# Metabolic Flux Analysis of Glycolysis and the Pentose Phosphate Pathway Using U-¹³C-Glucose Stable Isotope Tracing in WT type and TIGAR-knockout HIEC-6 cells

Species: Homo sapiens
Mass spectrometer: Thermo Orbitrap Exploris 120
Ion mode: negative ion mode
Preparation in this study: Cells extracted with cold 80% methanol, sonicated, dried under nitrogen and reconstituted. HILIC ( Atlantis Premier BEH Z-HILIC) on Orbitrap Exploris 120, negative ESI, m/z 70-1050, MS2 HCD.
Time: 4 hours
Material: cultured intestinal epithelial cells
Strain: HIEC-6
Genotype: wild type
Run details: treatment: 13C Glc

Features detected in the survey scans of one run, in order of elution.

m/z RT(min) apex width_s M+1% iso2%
73.0295 4.31 2.6e5 9 - -
97.6723 4.31 2.5e5 4 - -
977.0213 4.31 2.0e5 5 - -
211.0758 4.31 1.8e5 4 - -
217.9605 4.31 1.7e5 2 - -
865.0288 4.31 1.5e5 4 - -
141.0205 4.32 1.0e6 4 - -
328.0450 4.32 4.7e5 6 - -
895.0180 4.32 3.1e5 9 - -
400.9839 4.32 2.5e5 7 - -
920.5482 4.32 2.4e5 2 - -
821.5043 4.32 2.4e5 4 - -
179.0561 4.32 1.9e5 4 - -
119.0170 4.32 4.7e5 4 - -
833.9854 4.32 1.7e5 4 - -
860.9952 4.32 1.5e5 10 - -
201.0255 4.33 8.9e5 12 - -
873.9845 4.33 5.6e5 8 - -
967.9676 4.33 3.7e5 5 - -
915.9883 4.33 1.6e5 4 - -
1032.9313 4.33 1.9e5 5 - -
897.9461 4.33 1.9e5 4 - -
693.0759 4.33 1.7e5 4 - -
997.9619 4.33 1.5e5 5 - -
938.0808 4.33 1.4e5 2 - -
731.0122 4.33 7.8e5 12 25 -
656.0571 4.33 7.2e5 6 - -
1008.9696 4.33 5.1e5 7 - -
783.0259 4.33 2.2e5 4 - -
751.4817 4.33 2.0e5 7 - -
192.9814 4.33 1.6e5 6 - -
191.9838 4.34 6.6e5 8 - -
886.4667 4.34 1.6e5 5 - -
821.0670 4.34 1.6e5 5 - -
659.0017 4.34 1.5e5 5 - -
938.9477 4.34 1.8e5 7 - -
319.0946 4.34 1.5e5 9 - -
575.0576 4.35 1.9e5 5 - -
844.9637 4.35 5.0e5 5 - -
984.0694 4.35 2.4e5 3 - -
778.9922 4.35 2.3e5 8 - -
190.9860 4.35 2.3e5 14 - -
305.0321 4.35 2.1e5 2 - -
927.4685 4.35 1.8e5 5 - -
492.0509 4.36 1.0e6 6 - -
738.0601 4.36 7.4e5 5 30 -
820.0634 4.36 6.0e5 4 - -
902.0660 4.36 3.7e5 4 - -
803.9624 4.36 2.8e5 3 - -
305.0115 4.36 3.1e5 2 - -
657.0604 4.36 1.8e5 4 - -
270.1347 4.36 1.6e5 25 - -
410.0479 4.37 6.7e5 7 15 -
714.9556 4.37 1.5e5 5 - -
574.0539 4.37 7.8e5 7 - -
100.0404 4.37 2.9e5 7 - -
762.9607 4.37 2.5e5 8 - -
143.9914 4.37 2.4e5 8 - -
833.9575 4.37 2.4e5 11 - -
248.0375 4.38 1.8e5 7 - -
166.0345 4.38 1.6e5 8 - -
709.9785 4.38 2.3e5 8 - -
165.0421 4.38 2.1e5 6 - -
672.9703 4.38 1.5e5 9 - -
119.0170 4.39 9.0e5 2 - -
305.0789 4.39 2.4e5 5 - -
158.9391 4.39 7.9e5 4 - -
335.1477 4.39 2.4e5 5 25 -
247.0451 4.39 2.4e5 8 - -
751.9535 4.39 2.0e5 11 - -
200.0540 4.40 1.2e6 3 - -
236.9769 4.40 4.5e5 15 - -
235.9791 4.40 2.1e5 12 - -
750.9560 4.40 1.9e5 11 - -
856.9444 4.40 1.7e5 5 - -
236.9713 4.41 1.4e6 14 - -
119.0170 4.41 8.8e5 1 - -
74.0247 4.41 4.7e5 1 - -
696.9889 4.41 2.1e5 9 - -
200.0565 4.41 1.5e5 6 - -
116.9286 4.42 1.1e6 3 - -
668.9524 4.42 1.9e5 7 - -
249.0163 4.42 1.7e5 5 - -
669.9506 4.42 1.5e5 6 47 -
290.0882 4.42 3.6e5 6 - -
342.1123 4.42 1.7e5 4 - -
614.9860 4.42 1.6e5 5 - -
119.0170 4.42 1.1e6 3 - -
208.1190 4.42 2.9e5 6 - -
142.0203 4.45 1.3e6 3 - -
754.0105 4.46 2.9e5 2 20 -
836.0136 4.46 2.0e5 2 - -
590.0041 4.46 2.0e5 2 - -
495.9960 4.46 1.7e5 2 - -
730.0494 4.46 1.7e5 2 - -
320.0340 4.47 6.0e5 2 11 -
402.0370 4.47 5.5e5 2 13 -
484.0401 4.47 4.7e5 2 15 -
566.0433 4.47 3.9e5 2 18 -
648.0462 4.47 3.8e5 2 20 -
